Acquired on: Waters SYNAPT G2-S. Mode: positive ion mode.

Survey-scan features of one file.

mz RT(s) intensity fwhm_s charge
509.323 642 4.4e4 4 1
493.349 642 2.3e4 5 1
327.253 642 1.3e4 4 1
488.394 642 8.7e3 4 1
782.598 645 8.3e3 9 1
537.354 699 6.1e4 5 1
521.380 699 2.6e4 5 1
516.425 699 1.6e4 5 1
355.284 699 1.1e4 5 1
522.596 728 1.1e4 7 1
565.385 780 1.7e4 5 1
549.412 781 1.4e4 5 1
544.456 781 9.5e3 5 1
323.058 782 2.5e4 3 1
792.589 782 1.2e4 8 1
214.917 786 2.6e4 3 -
1170.079 789 3.8e4 6 -
1170.270 789 2.5e4 6 -
1166.329 789 1.9e4 6 -
1169.566 789 1.5e4 7 -
1166.697 789 1.5e4 6 -
1166.389 789 1.2e4 5 -
1169.457 789 8.9e3 6 2
1097.603 789 8.4e3 7 -
1100.543 789 7.9e3 5 1
1097.661 789 7.8e3 6 -
1100.485 789 7.7e3 5 3
1101.310 789 7.4e3 8 -
1097.783 789 7.2e3 6 -
1100.661 790 9.1e3 6 1
1170.141 790 7.7e3 8 -
1036.794 790 7.4e3 7 -
1169.199 790 7.2e3 5 1
984.750 792 3.1e4 6 1
1100.425 792 2.7e4 5 1
1040.566 792 2.7e4 5 -
1166.262 792 2.6e4 7 -
1097.847 792 2.5e4 5 -
1039.455 792 2.5e4 6 1
1040.692 792 2.3e4 4 -
985.592 792 2.2e4 5 -
1040.628 792 2.1e4 6 -
1170.015 792 2.0e4 5 2
984.694 792 1.9e4 4 1
1100.720 792 1.9e4 5 1
1097.542 792 1.7e4 5 -
1100.601 792 1.6e4 6 1
1166.019 792 1.6e4 8 -
1169.325 792 1.5e4 7 1
1100.245 792 1.5e4 4 1
1097.425 792 1.5e4 7 -
1101.482 792 1.5e4 6 -
985.645 792 1.5e4 6 -
1169.263 792 1.5e4 8 -
935.555 792 1.5e4 5 -
1100.956 792 1.4e4 5 -
985.960 792 1.4e4 5 -
1170.388 792 1.3e4 7 -
1097.720 792 1.3e4 7 -
1101.369 792 1.2e4 6 -
982.064 792 1.2e4 5 -
936.416 792 1.2e4 5 -
1038.792 792 1.2e4 5 2
1112.321 792 1.1e4 4 -
985.433 792 1.1e4 11 -
1181.773 792 1.0e4 6 -
1036.682 792 9.4e3 8 -
1112.495 792 9.4e3 8 -
1097.481 792 9.2e3 8 -
982.591 792 8.4e3 4 -
982.384 792 8.4e3 6 -
1050.744 792 8.1e3 7 -
984.864 792 7.5e3 7 1
1097.956 792 7.3e3 6 -
995.127 793 1.0e4 8 -
995.282 793 8.8e3 6 -
113.964 797 1.4e4 10 -
